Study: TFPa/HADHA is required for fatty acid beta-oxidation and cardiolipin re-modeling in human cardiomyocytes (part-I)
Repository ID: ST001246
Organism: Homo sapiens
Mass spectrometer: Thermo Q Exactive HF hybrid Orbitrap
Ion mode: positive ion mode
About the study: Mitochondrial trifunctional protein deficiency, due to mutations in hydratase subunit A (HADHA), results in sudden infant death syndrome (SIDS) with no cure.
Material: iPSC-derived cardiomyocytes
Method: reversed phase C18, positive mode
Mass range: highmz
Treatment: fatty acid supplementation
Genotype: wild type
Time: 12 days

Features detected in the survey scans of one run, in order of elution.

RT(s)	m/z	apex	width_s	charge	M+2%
655	1717.5637	9.8e4	3	1	77
655	1709.5434	6.0e4	4	-	-
655	1658.5133	5.6e4	3	-	-
655	1837.6261	4.2e4	3	1	-
655	1631.4931	3.7e4	4	1	27
655	1776.5644	2.8e5	4	1	80
655	1870.6058	2.5e5	8	1	88
655	1812.6098	2.2e5	4	-	-
655	1802.5793	1.8e5	4	1	76
655	1682.5220	9.4e4	3	1	65
655	1899.6325	8.5e4	4	1	-
655	1656.5062	8.4e4	3	1	-
655	1708.5413	5.5e4	5	-	-
655	1807.5605	4.2e4	4	-	-
655	1830.6022	4.1e4	4	-	-
655	1865.6528	4.0e4	6	1	90
656	1781.5443	4.0e4	3	1	30
656	1726.5465	4.0e4	1	-	-
656	1896.6224	2.1e5	4	1	90
656	1922.6387	8.0e4	4	1	86
656	1806.5759	4.9e4	4	-	-
657	1828.5933	7.8e4	5	1	-
658	1826.5819	4.2e4	3	1	-
660	1300.1934	5.5e4	3	1	56
661	1573.4339	6.3e4	4	-	-
661	1576.4311	5.4e4	5	-	-
662	1574.4321	7.3e4	5	1	-
662	1572.4325	3.9e4	4	-	-
664	1828.5969	5.5e4	2	-	-
664	1794.5697	3.0e5	2	1	-
664	1820.5818	2.3e5	2	1	-
664	1768.5542	2.1e5	1	1	-
664	1846.6029	1.4e5	3	1	-
664	1248.0339	1.0e5	4	1	43
664	1802.5802	7.0e4	2	1	-
664	1872.6205	7.0e4	5	1	-
664	1776.5784	6.7e4	4	1	-
664	1830.6082	5.7e4	2	1	41
665	1752.5604	3.0e5	4	1	63
665	1778.5832	2.7e5	4	1	76
665	1274.0496	1.3e5	6	1	39
665	1789.6166	9.6e4	2	1	-
665	1750.5487	8.9e4	3	1	-
665	1764.6077	6.4e4	2	-	-
665	1815.6361	6.4e4	3	1	-
665	1734.5123	7.5e4	5	-	-
665	1736.5174	7.1e4	4	-	-
665	1899.6407	4.7e4	4	1	-
665	1724.5294	4.7e4	3	1	-
665	1919.4306	3.8e4	4	1	-
666	1860.4685	5.0e4	5	1	-
666	1760.5298	1.1e5	5	1	81
666	1802.4988	1.0e5	3	1	96
666	1786.5405	1.0e5	5	-	-
666	1801.6120	9.5e4	5	-	-
666	1735.5155	8.5e4	4	-	-
666	1888.4913	8.2e4	4	1	-
666	1788.5502	7.9e4	5	-	-
666	1921.4285	4.1e4	4	1	64
666	1857.5466	6.7e4	4	-	-
666	1745.6852	6.5e4	2	-	-
666	1812.5552	6.4e4	5	1	-
666	1744.7668	5.5e4	2	-	-
666	1915.5081	4.8e4	5	1	36
666	1972.4633	4.7e4	5	1	-
666	1744.8313	4.3e4	4	1	82
666	1807.6006	4.2e4	5	-	-
666	1836.4464	3.9e4	4	1	-
666	1770.8498	3.6e4	2	1	87
667	1828.5224	1.1e5	4	1	-
667	1886.4826	5.0e4	4	-	-
667	1787.5471	1.2e5	5	-	-
667	1854.5423	6.2e4	5	1	-
667	1890.4939	4.2e4	4	-	-
667	1817.6471	3.1e5	5	1	86
667	1887.4943	6.9e4	5	-	-
667	1881.5629	5.4e4	4	1	-
668	1914.5061	6.5e4	5	-	-
668	1675.5182	1.4e5	3	-	-
668	1912.5048	4.0e4	5	1	-
668	1677.5253	3.9e4	3	1	-
668	1827.6219	3.8e4	3	-	-
668	1843.6619	8.1e4	5	1	86
668	1697.5627	3.9e4	6	-	-
669	1674.5132	1.1e5	3	-	-
669	1676.5208	8.2e4	3	-	-
669	1848.6169	3.1e5	4	1	87
669	1726.5456	3.0e5	3	1	69
669	1700.5307	2.5e5	3	1	64
669	1826.6167	1.2e5	5	-	-
669	1300.0652	1.1e5	3	1	38
669	1805.6021	1.1e5	3	-	-
669	1874.6348	9.3e4	4	1	82
670	1536.3888	4.1e4	3	-	-
670	1537.3926	4.4e4	3	1	-
671	1562.4055	7.7e4	4	1	72
671	1588.4211	9.6e4	4	1	71
671	1614.4373	9.2e4	3	1	73
671	1544.3944	4.7e4	2	1	-
671	1518.3768	3.7e4	2	1	-
